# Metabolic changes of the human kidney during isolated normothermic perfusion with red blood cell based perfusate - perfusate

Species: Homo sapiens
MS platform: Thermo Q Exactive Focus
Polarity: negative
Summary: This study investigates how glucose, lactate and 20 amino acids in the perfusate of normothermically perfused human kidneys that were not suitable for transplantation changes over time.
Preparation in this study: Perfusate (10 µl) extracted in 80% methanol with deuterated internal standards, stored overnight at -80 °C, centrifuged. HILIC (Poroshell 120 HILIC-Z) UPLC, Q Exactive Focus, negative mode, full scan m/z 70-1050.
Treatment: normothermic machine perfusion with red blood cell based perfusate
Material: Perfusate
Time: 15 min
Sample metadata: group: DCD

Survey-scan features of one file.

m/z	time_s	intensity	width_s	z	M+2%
500.321	199	3.2e4	10	-	-
695.330	199	3.2e4	26	-	-
330.481	199	1.1e5	23	-	-
356.915	199	5.1e4	37	1	-
299.985	200	5.7e4	30	-	-
333.915	200	3.3e4	38	-	-
303.979	200	8.9e4	29	-	-
291.209	200	4.6e4	63	-	-
434.893	200	3.9e4	25	-	-
74.940	201	2.8e5	51	-	-
127.943	201	1.8e5	38	-	-
329.482	201	1.2e5	28	-	-
460.992	201	1.1e5	26	1	-
200.931	201	1.0e5	91	-	-
464.986	201	1.0e5	30	-	-
246.982	201	9.8e4	29	-	-
172.005	201	4.6e4	26	-	-
116.004	201	2.0e5	94	-	-
498.325	202	4.6e4	23	-	-
331.918	202	1.1e5	46	-	-
200.951	202	3.3e4	37	-	-
197.958	202	1.2e5	41	-	-
258.921	203	6.4e4	39	-	-
838.666	203	3.4e4	19	-	-
210.931	203	2.1e5	60	-	-
314.905	203	5.8e4	48	-	-
324.944	203	4.0e4	45	-	-
91.967	204	1.4e5	42	-	-
253.942	204	8.6e4	50	-	-
96.922	204	1.7e5	111	-	-
110.917	204	1.1e5	40	-	-
311.912	204	3.8e4	35	-	-
94.990	204	1.2e5	39	-	-
839.332	205	3.3e4	16	-	-
252.973	205	3.2e4	31	-	-
277.941	205	3.1e4	42	-	-
462.989	206	1.5e5	31	-	-
209.934	206	5.3e4	60	-	-
305.976	206	4.2e4	28	-	-
466.983	206	4.0e4	32	-	-
489.490	206	3.7e4	6	-	-
87.045	207	2.2e5	49	-	-
169.007	207	8.2e4	87	-	-
199.954	207	5.8e4	37	-	-
498.990	207	5.0e4	10	-	-
253.019	207	3.3e4	27	-	-
199.970	208	1.7e5	35	-	-
328.484	208	9.7e4	25	-	-
276.931	208	9.5e4	46	-	-
838.001	208	5.8e4	19	-	-
278.938	208	5.3e4	38	-	-
407.989	208	3.9e4	23	-	-
332.915	208	1.8e5	43	-	-
178.949	208	6.3e4	33	-	-
222.080	208	6.1e4	66	-	-
234.931	208	6.2e4	28	-	-
226.004	209	4.9e4	51	-	-
254.938	211	1.9e5	49	-	-
329.922	211	1.1e5	44	-	-
305.047	211	5.1e4	19	-	-
185.022	211	7.2e4	42	-	-
165.837	212	2.6e5	98	-	-
251.945	212	1.2e5	46	-	-
163.840	212	2.8e5	94	-	-
168.832	213	1.2e5	93	-	-
222.968	213	2.4e5	62	-	-
110.899	213	5.4e4	118	-	-
279.057	213	4.8e4	31	-	-
286.925	214	1.2e5	39	-	-
156.945	214	4.9e4	56	-	-
311.222	214	3.4e4	26	-	-
225.024	214	3.2e4	19	-	-
288.922	214	1.3e5	37	-	-
167.834	214	8.8e4	60	-	-
280.938	214	6.1e4	65	-	-
369.155	214	3.8e4	27	-	-
327.072	214	3.5e4	15	-	-
180.053	214	3.3e4	18	-	-
237.916	215	8.5e4	26	-	-
239.913	215	5.5e4	51	-	-
259.022	215	5.6e4	52	-	-
213.964	215	5.4e4	101	-	-
202.961	215	4.2e4	56	-	-
184.005	215	2.2e5	13	-	-
239.005	215	1.3e5	11	-	-
237.008	215	1.3e5	11	-	-
241.002	215	4.1e4	11	-	-
232.801	215	3.7e4	12	-	-
186.002	216	1.4e5	12	-	-
221.970	216	6.0e4	61	-	-
251.013	216	1.7e5	30	-	-
292.008	217	3.4e4	12	-	-
217.048	217	3.3e4	22	-	-
142.925	218	4.6e4	26	-	-
176.961	218	2.5e5	14	-	-
161.935	218	1.7e5	30	-	-
173.968	218	1.6e5	13	-	-
167.028	218	1.4e5	27	-	-
277.059	218	1.4e5	33	-	-
277.051	218	1.0e5	28	-	-
207.023	218	6.7e4	16	-	-
123.022	218	4.8e4	20	-	-
290.919	218	4.4e4	37	-	-
175.964	219	7.4e4	12	-	-
134.938	219	3.2e4	4	-	-
149.025	219	8.1e4	26	-	-
210.842	219	6.6e4	44	-	-
208.845	219	5.8e4	34	-	-
204.942	219	3.7e4	15	-	-
268.801	220	7.2e4	27	-	-
437.972	220	6.5e4	38	-	-
266.804	220	4.4e4	24	-	-
134.853	220	3.8e4	11	-	-
270.798	220	5.0e4	13	-	-
267.036	220	4.7e4	10	-	-
154.881	220	6.0e4	49	-	-
265.039	220	4.1e4	15	-	-
212.839	220	3.6e4	45	-	-
201.983	221	5.0e4	14	-	-
195.052	221	4.7e4	38	-	-
516.018	221	1.0e5	18	-	-
297.064	221	7.5e4	23	-	-
112.020	221	3.5e4	5	-	-
333.040	222	2.5e5	23	1	-
152.883	222	1.6e5	52	-	-
230.801	222	1.0e5	21	-	-
337.034	222	8.6e4	21	-	-
231.803	222	7.5e4	23	-	-
238.802	222	4.2e4	20	-	-
262.090	222	3.4e4	23	-	-
234.802	222	9.4e4	22	-	-
229.119	222	7.9e4	46	-	-
232.801	222	6.1e4	21	-	-
134.047	222	3.2e4	19	-	-
150.886	222	1.6e5	48	-	-
132.954	222	1.5e5	117	-	-
162.934	222	3.7e4	29	-	-
131.035	224	6.9e4	14	-	-
134.936	224	4.0e4	9	-	-
389.044	224	4.0e4	30	-	-
335.037	224	2.6e5	23	-	-
132.075	224	1.5e5	19	-	-
263.084	224	1.2e5	27	-	-
228.804	224	7.8e4	21	-	-
167.048	224	5.4e4	24	-	-
299.061	224	4.6e4	24	-	-
105.019	224	3.9e4	35	-	-
238.796	224	3.6e4	19	-	-
439.969	226	6.3e4	43	-	-
243.135	226	4.6e4	38	-	-
236.804	226	3.5e4	22	-	-
236.799	226	8.8e4	24	-	-
126.031	226	6.2e4	30	-	-
323.037	226	3.1e4	28	-	-
228.993	227	4.5e4	31	-	-
234.797	227	4.0e4	13	-	-
233.799	227	5.7e4	22	-	-
360.059	227	3.4e4	21	-	-
235.800	227	4.6e4	20	-	-
226.996	228	1.1e5	92	-	-
138.890	228	9.1e4	48	-	-
510.981	228	6.1e4	16	-	-
117.056	229	2.3e5	47	-	-
134.853	229	4.5e4	14	-	-
157.027	230	4.1e4	33	-	-
189.113	230	6.3e4	27	-	-
134.854	232	4.1e4	2	-	-
174.023	232	4.0e4	35	-	-
112.084	233	4.4e4	10	-	-
261.822	234	1.1e5	22	-	-
257.820	234	9.7e4	21	-	-
144.030	234	3.7e4	38	-	-
129.056	234	2.6e5	64	-	-
260.821	234	4.7e4	5	-	-
112.020	235	5.3e4	13	-	-
157.036	235	5.3e4	25	-	-
155.865	235	3.9e4	52	-	-
259.820	235	9.4e4	23	-	-
255.823	235	8.4e4	22	-	-
262.819	235	4.0e4	19	-	-
382.010	236	1.2e5	50	-	-
449.107	236	3.1e4	20	-	-
263.817	236	7.1e4	23	-	-
119.986	236	4.4e4	41	-	-
167.837	236	4.1e4	26	-	-
258.822	237	8.6e4	22	-	-
265.821	237	3.7e4	11	-	-
172.073	237	1.3e5	28	-	-
263.824	237	3.5e4	14	-	-
260.819	238	5.2e4	18	-	-
171.066	238	3.1e4	47	-	-
110.036	239	5.1e4	29	-	-
114.056	240	5.5e4	31	-	-
92.034	240	5.1e4	111	-	-
232.801	240	3.5e4	6	-	-
113.048	241	2.0e5	30	-	-
129.019	241	4.6e4	56	-	-
473.152	241	3.7e4	12	-	-
112.084	242	4.9e4	4	-	-
134.938	242	3.6e4	4	-	-
